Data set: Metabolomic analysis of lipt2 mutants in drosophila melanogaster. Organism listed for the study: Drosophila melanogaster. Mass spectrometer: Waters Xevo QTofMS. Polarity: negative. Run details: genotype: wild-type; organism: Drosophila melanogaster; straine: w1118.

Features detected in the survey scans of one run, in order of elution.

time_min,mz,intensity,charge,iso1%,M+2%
8.07,155.864,4.1e0,-,-,-
8.08,116.926,1.3e1,-,-,-
8.08,170.902,5.1e0,-,-,-
8.08,114.059,3.0e0,-,-,-
8.09,94.925,7.1e0,-,-,-
8.09,147.024,4.1e0,-,-,-
8.09,158.080,2.0e0,-,-,-
8.11,134.888,1.2e1,-,-,-
8.11,160.936,8.7e0,-,-,-
8.11,112.894,6.1e0,-,-,-
8.12,200.094,1.4e1,-,-,-
8.12,92.927,1.0e1,-,-,-
8.12,192.953,6.1e0,-,-,-
8.13,102.958,1.5e1,-,-,-
8.13,116.931,1.3e1,-,-,-
8.13,128.004,6.1e0,-,-,-
8.14,254.971,9.1e0,-,-,-
8.14,111.008,8.1e0,-,-,-
8.14,193.817,5.1e0,-,-,-
8.14,346.054,5.1e0,-,-,-
8.15,128.959,3.1e1,-,-,-
8.15,157.995,2.7e1,-,-,-
8.16,60.017,9.1e0,-,-,-
8.16,111.015,5.1e0,-,-,-
8.18,208.097,2.3e1,-,-,-
8.18,120.926,5.1e0,-,-,-
8.18,99.012,4.1e0,-,-,-
8.19,117.021,1.0e1,-,-,-
8.19,143.980,9.8e0,-,-,-
8.19,198.810,3.0e0,-,-,-
8.19,68.049,3.0e0,-,-,-
8.19,105.016,3.0e0,-,-,-
8.20,172.837,4.1e0,-,-,-
8.20,155.864,4.1e0,-,-,-
8.21,144.980,8.2e0,-,-,-
8.21,242.056,4.6e0,-,-,-
8.22,195.811,3.5e1,-,-,-
8.22,94.928,8.1e0,-,-,-
8.25,99.044,8.1e0,-,-,-
8.26,116.974,1.8e1,-,-,-
8.26,86.029,1.0e1,-,-,-
8.26,254.973,8.1e0,-,-,-
8.27,119.035,2.5e1,-,-,-
8.27,104.954,4.1e0,-,-,-
8.28,134.899,1.1e1,-,-,-
8.29,118.932,1.5e1,-,-,-
8.29,112.897,6.1e0,-,-,-
8.32,116.928,1.3e1,-,-,-
8.32,282.131,1.1e1,-,-,-
8.32,147.066,9.8e0,-,-,-
8.34,645.046,1.9e1,-,-,-
8.34,628.050,1.8e1,-,-,-
8.34,175.024,1.5e1,-,-,-
8.34,209.012,3.0e0,-,-,-
8.34,338.930,3.0e0,-,-,-
8.35,195.811,1.9e1,-,-,-
8.35,717.962,8.1e0,-,-,-
8.36,280.130,2.2e1,-,-,-
8.36,101.023,8.1e0,-,-,-
8.37,604.063,1.6e1,-,-,-
8.37,136.893,1.1e1,-,-,-
8.37,182.075,7.1e0,-,-,-
8.37,117.021,6.8e0,-,-,-
8.37,61.018,3.0e0,-,-,-
8.39,197.812,1.9e1,-,-,-
8.39,89.026,1.1e1,-,-,-
8.39,219.048,9.1e0,-,-,-
8.39,230.924,3.0e0,-,-,-
8.40,120.927,1.0e1,-,-,-
8.40,115.004,6.1e0,-,-,-
8.40,173.004,4.1e0,-,-,-
8.41,157.993,2.6e1,-,-,-
8.41,91.005,3.0e0,-,-,-
8.41,228.962,2.0e0,-,-,-
8.42,184.051,6.1e0,-,-,-
8.42,61.988,3.0e0,-,-,-
8.44,125.057,2.0e1,-,-,-
8.44,248.025,1.2e1,-,-,-
8.44,161.083,9.2e0,-,-,-
8.44,92.932,9.1e0,-,-,-
8.44,60.017,8.1e0,-,-,-
8.44,112.038,6.1e0,-,-,-
8.44,218.001,5.3e0,-,-,-
8.46,100.934,3.6e1,-,-,-
8.46,116.975,2.1e1,-,-,-
8.46,119.031,2.0e1,-,-,-
8.46,87.045,1.3e1,-,-,-
8.46,99.042,6.7e0,-,-,-
8.46,155.864,4.1e0,-,-,-
8.47,160.938,1.0e1,-,-,-
8.47,144.974,9.1e0,-,-,-
8.47,121.030,8.4e0,-,-,-
8.47,92.927,7.1e0,-,-,-
8.47,101.023,5.1e0,-,-,-
8.47,135.897,4.1e0,-,-,-
8.48,117.017,5.4e0,-,-,-
8.48,323.958,3.0e0,-,-,-
8.49,110.899,2.1e1,-,-,-
8.50,128.956,1.8e1,-,-,-
8.50,165.018,1.6e1,-,-,-
